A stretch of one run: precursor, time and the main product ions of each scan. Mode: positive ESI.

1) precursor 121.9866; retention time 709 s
  Ion m/z         I
   53.038         2
   56.964         8
   57.934       100
   58.932         3
   59.940        15
   65.038         2
   66.041         2
   67.054         3
   70.980         2
   71.951         3
   79.053         4
   80.049         3
   94.064         9
   95.048         4
  105.069         3
  107.072         4
  107.971        18

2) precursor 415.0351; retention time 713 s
  Ion m/z         I
   61.010         4
   73.046        60
   80.947         6
   91.056        89
  105.072         2
  107.966        14
  295.193         3
  313.203         9
  326.966         9
  331.214         5
  344.975       100
  345.024         2
  346.271         3
  399.006         2
  415.035        24

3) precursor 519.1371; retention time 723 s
  Ion m/z         I
   70.064         5
   73.046        22
   91.056        22
  107.966         6
  110.070         4
  149.044        23
  164.920         3
  167.054        45
  181.070         3
  184.858         2
  221.083         3
  223.063         5
  225.042         6
  239.094         9
  262.251         2
  280.264         2
  281.051        11
  283.029         8
  299.060       100
  326.965         3
  344.975        27
  359.028         9
  415.035        11

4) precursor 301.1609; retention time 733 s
  Ion m/z         I
   58.065         2
   60.080         2
   85.028        17
   86.031         5
  199.122         2
  210.090         3
  212.094         3
  227.117        14
  237.101         1
  238.086         1
  240.088         5
  241.096         5
  241.140         2
  242.145         2
  255.112        50
  283.106         4
  301.161       100

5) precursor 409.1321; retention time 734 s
  Ion m/z         I
  258.031         7
  259.034        19
  286.026        29
  287.029       100
  288.023         8
  304.036        11
  305.039        42
  333.071         5
  363.045         8

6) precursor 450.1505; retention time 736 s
  Ion m/z         I
   55.054         2
   98.096        20
  148.075         3
  164.070         8
  176.070        31
  189.999         3
  218.117        16
  245.041         5
  286.094         3
  287.088       100
  289.085         2
  450.151        61

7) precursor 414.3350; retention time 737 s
  Ion m/z         I
   61.010         2
   70.064         1
   73.046        29
   91.056        39
  107.965         1
  142.937         2
  185.096         1
  289.820         1
  326.965         4
  341.098         1
  344.975        45
  354.150         2
  396.163         5
  414.335       100

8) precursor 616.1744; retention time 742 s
  Ion m/z         I
   62.017         2
  189.101         3
  255.111         3
  297.122         2
  299.138         6
  317.148         3
  498.146         3
  499.150        17
  544.148         2
  557.162         5
  558.164       100

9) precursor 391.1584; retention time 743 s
  Ion m/z         I
   57.069         5
   71.085         4
   85.028        11
   86.031         3
  149.022        33
  165.069         3
  166.077        11
  201.045         2
  202.048         4
  203.042       100
  215.126         2

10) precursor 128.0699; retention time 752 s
  Ion m/z         I
   55.041         2
   55.054         3
   68.049         2
   70.065       100
   82.064         6
   83.072         5
  100.075        67
  102.046         4
  128.070        10

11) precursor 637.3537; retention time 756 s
  Ion m/z         I
  184.072         6
  224.063         5
  285.123         2
  293.090         4
  297.121         8
  309.120         9
  311.098         3
  313.115         6
  323.098         7
  335.133         7
  337.081         3
  338.087         2
  351.092         8
  353.073         2
  443.311         2
  461.321       100
  519.197         6
  537.208        29
  537.299         2
  538.211         4
  547.190         3
  549.165         2
  565.207         3
  575.219         3
  601.205         3
  619.207         9

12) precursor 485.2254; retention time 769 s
  Ion m/z         I
   50.006        57
   96.116        45
  107.085        53
  114.101        45
  119.084        68
  170.983        48
  184.073        62
  198.965        90
  199.020        66
  205.156        86
  242.954        78
  309.240        62
  313.032        76
  341.112        80
  357.022       100

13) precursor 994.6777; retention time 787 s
  Ion m/z         I
   60.080         3
   86.096        10
   87.099         2
  104.106         2
  124.999         5
  184.072       100
  185.076        27
  186.077        15
  497.342         3
  498.346         2

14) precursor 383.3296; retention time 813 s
  Ion m/z         I
   57.069        14
   67.054        12
   69.069        12
   71.085         6
   79.054         5
   81.069        40
   83.085         9
   91.054         5
   93.069        13
   95.085        23
   97.101         4
  105.069         8
  107.048         8
  107.085        20
  109.100        14
  111.116         4
  119.085         7
  121.100        13
  123.116         8
  133.100         8
  135.116         7
  145.100         9
  147.116        10
  149.132         5
  157.101         7
  159.116        10
  161.096         5
  161.132         6
  163.147         5
  173.132         6
  187.147         7
  201.163         5
  319.193         5
  327.077        10
  365.320        11
  383.330       100

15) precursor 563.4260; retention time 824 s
  Ion m/z         I
   55.054         3
   57.069         3
   67.053         2
   69.069         4
   81.069         3
   83.084         3
   86.096         4
   95.085         4
   97.101         2
  104.106        10
  121.100         2
  184.072         8
  247.166         8
  248.169         4
  283.186         5
  311.217         2
  312.222         4
  339.249        75
  340.183         3
  340.252       100

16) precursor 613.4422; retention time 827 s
  Ion m/z         I
   67.054         1
   81.070         1
  136.049         2
  149.057         1
  163.109         1
  166.095         1
  205.119         1
  221.114        33
  264.267         2
  265.270         1
  277.140         1
  308.293         1
  309.294         1
  331.260         2
  333.203         2
  334.209         2
  335.218         6
  337.234         2
  595.427         1
  613.439       100

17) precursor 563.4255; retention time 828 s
  Ion m/z         I
   57.069         2
   69.069         2
   83.085         2
  104.106         6
  184.072         5
  247.166         4
  248.170         4
  249.173         2
  339.249        48
  340.253       100
  341.255        87

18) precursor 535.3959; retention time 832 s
  Ion m/z         I
   69.069         3
   81.069         2
   86.096         3
   95.084         2
  104.106        25
  149.044         3
  167.054         5
  184.072         8
  255.156       100
  256.159        69
  258.109         7
  283.187         3
  299.060        12
  300.059         3
  303.229         2
  304.233         3
  344.976         2

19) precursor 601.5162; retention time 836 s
  Ion m/z         I
   55.054        34
   57.069        18
   67.054        77
   69.069        54
   71.085        12
   79.054        20
   81.069        98
   83.085        47
   85.100         4
   91.053        10
   93.069        32
   95.085       100
   97.064         5
   97.100        31
  105.069         7
  107.085        20
  109.100        47
  111.080         5
  111.116        10
  119.085         8
  121.100        35
  123.116        23
  133.100        10
  135.116        26
  137.132        12
  147.116         8
  149.132        14
  151.147         5
  161.132         7
  163.147         8
  175.147         6
  245.225         5
  247.241         4
  263.236        13
  265.252        10
  601.518        67

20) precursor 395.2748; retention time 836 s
  Ion m/z         I
   55.054        55
   57.070        89
   67.054        47
   69.069        77
   79.053        42
   81.069        95
   83.085       100
   95.085        78
  134.096        57
  168.043        44

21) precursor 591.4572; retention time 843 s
  Ion m/z         I
   62.060        17
   69.069         2
   81.069         2
   95.085         3
  275.197         2
  308.293        29
  309.297        33
  311.218        11
  326.304         8
  327.307        10
  337.234         3
  339.249       100
  591.456        87

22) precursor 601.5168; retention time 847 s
  Ion m/z         I
   55.054        32
   57.069        25
   67.054        76
   69.069        56
   71.085        12
   79.054        23
   81.069       100
   83.085        43
   85.101         8
   91.054         9
   93.069        27
   95.085        93
   97.064         6
   97.101        30
  105.069         9
  107.085        22
  109.101        48
  111.080         5
  111.116         9
  119.085         9
  121.101        35
  123.116        21
  133.101        12
  135.116        27
  137.132        10
  147.116         6
  149.132        14
  151.148         7
  161.132         8
  163.148         8
  165.164         4
  175.148         6
  245.227         5
  263.237        10
  265.253        11
  601.520        57

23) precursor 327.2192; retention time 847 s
  Ion m/z         I
   55.054         2
   56.964        27
   57.069         4
   62.060        12
   67.054         2
   69.069         3
   71.085         2
   81.069         2
   92.985         2
   95.085         3
  295.194        22
  313.204       100
  327.221         6

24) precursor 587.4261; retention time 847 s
  Ion m/z         I
   55.054         2
   57.070         1
   67.054         2
   69.069         2
   81.069         3
   82.065         2
   83.085         2
   95.085         3
  264.267        70
  265.271        52
  289.176         2
  307.188         2
  587.424       100

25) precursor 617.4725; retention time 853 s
  Ion m/z         I
   60.080         2
   86.096        10
  124.999         5
  184.072       100
  337.234         8
  338.237         5
  339.249        70
  340.253         4
  341.255         3

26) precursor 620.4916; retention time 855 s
  Ion m/z         I
   60.080         3
   68.941         2
   86.096        10
  124.999         6
  184.073        93
  185.076        16
  337.234         8
  338.237         9
  339.249        60
  340.253        58
  620.490       100

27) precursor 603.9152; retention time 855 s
  Ion m/z         I
   57.069         3
   67.054         3
   69.069         2
   71.085         2
   81.069         3
   82.064         3
   83.085         2
   89.059         3
   95.085         3
  252.267        10
  264.267       100
  282.278        14
  340.356         2

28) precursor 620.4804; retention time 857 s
  Ion m/z         I
   55.054         2
   60.081         2
   68.942         2
   69.069         2
   71.085         2
   81.069         2
   86.096         8
   95.085         3
  124.999         4
  184.072        92
  185.076        15
  337.233         2
  338.238         3
  339.249        24
  340.252        25
  602.476         2
  620.488       100

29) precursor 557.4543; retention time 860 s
  Ion m/z         I
   55.054        11
   57.069         6
   67.054        16
   69.069        17
   71.085         5
   79.054         4
   81.069        26
   83.085        12
   91.054         4
   93.069         8
   95.085        20
   97.100         8
  105.069         9
  107.085         9
  109.100        17
  119.085        16
  121.101         7
  123.116         4
  131.085         8
  133.100         7
  135.116         7
  145.100         8
  147.116         8
  149.132         5
  159.115         5
  161.132         8
  173.132         5
  175.147         9
  187.148         5
  189.163         5
  201.163         4
  215.178         4
  331.262         4
  415.359         5
  539.447        11
  557.456       100

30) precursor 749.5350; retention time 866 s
  Ion m/z         I
   60.080         3
   86.096        13
  124.999         8
  184.072       100
  185.076        14

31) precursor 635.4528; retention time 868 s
  Ion m/z         I
  319.192         3
  337.203        18
  353.198         3
  355.214        78
  371.208         2
  373.224       100
  387.240         7
  391.234         5
  617.438         2
  635.454        25

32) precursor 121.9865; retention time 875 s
  Ion m/z         I
   57.934       100
   59.940         5
   79.053         6
   94.064         3
  107.072         5
  107.971        15

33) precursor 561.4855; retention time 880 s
  Ion m/z         I
   55.054        12
   57.069        14
   67.054        32
   69.069        22
   71.085         9
   79.054         5
   81.069        54
   83.085        20
   93.069        10
   95.085        51
   97.100        16
  107.085        10
  109.100        30
  111.116         6
  119.085         7
  121.100        11
  123.116        16
  131.085         7
  133.100         6
  135.116        13
  137.132        10
  147.116         6
  149.132         6
  151.147         7
  165.090        15
  173.132         6
  279.232        10
  293.246        11
  307.262         9
  319.224         7
  321.278        11
  405.372         6
  419.386         6
  463.374         6
  543.477        10
  561.487       100

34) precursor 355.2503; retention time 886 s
  Ion m/z         I
   56.964        14
   73.046         6
   91.056         8
  285.008         6
  323.225        27
  341.234       100
  355.253         7

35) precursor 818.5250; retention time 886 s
  Ion m/z         I
   57.069         2
   60.080         3
   81.069         2
   83.085         2
   86.096        14
   95.085         4
  104.106         2
  124.999         8
  184.072       100
  185.076         9
  521.455         2
  818.524        23

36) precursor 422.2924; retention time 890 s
  Ion m/z         I
   84.959        15
  374.272         5
  376.288        30
  392.282        11
  394.298       100
  408.314         2
  412.308         5
  422.293        21

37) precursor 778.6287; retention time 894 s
  Ion m/z         I
   86.096        11
  124.999         7
  184.072       100
  185.076        11
  342.759         5
  441.297         9

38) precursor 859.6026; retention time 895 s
  Ion m/z         I
   54.980         4
   80.952         4
   81.069         4
   86.096         5
  184.072        36
  283.015         6
  315.155        13
  441.296       100
  662.881         5

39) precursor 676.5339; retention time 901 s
  Ion m/z         I
   60.080         3
   86.096        15
   87.099         5
  124.999         8
  127.003         2
  184.072       100
  185.076        40
  186.077        36
  187.080         5

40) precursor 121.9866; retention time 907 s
  Ion m/z         I
   53.038         2
   57.934       100
   59.940         6
   66.041         2
   75.945         2
   79.053         6
   94.064         3
   95.048         2
  107.048         3
  107.072         5
  107.971        16

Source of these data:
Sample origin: Homo sapiens
Mass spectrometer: Orbitrap Fusion Lumos
Sample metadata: material: plasma (NIST RM 8231 suite); extract: cold ethanol protein precipitation; group: suite 1 material B; method: C18 HSS T3, positive mode
Title: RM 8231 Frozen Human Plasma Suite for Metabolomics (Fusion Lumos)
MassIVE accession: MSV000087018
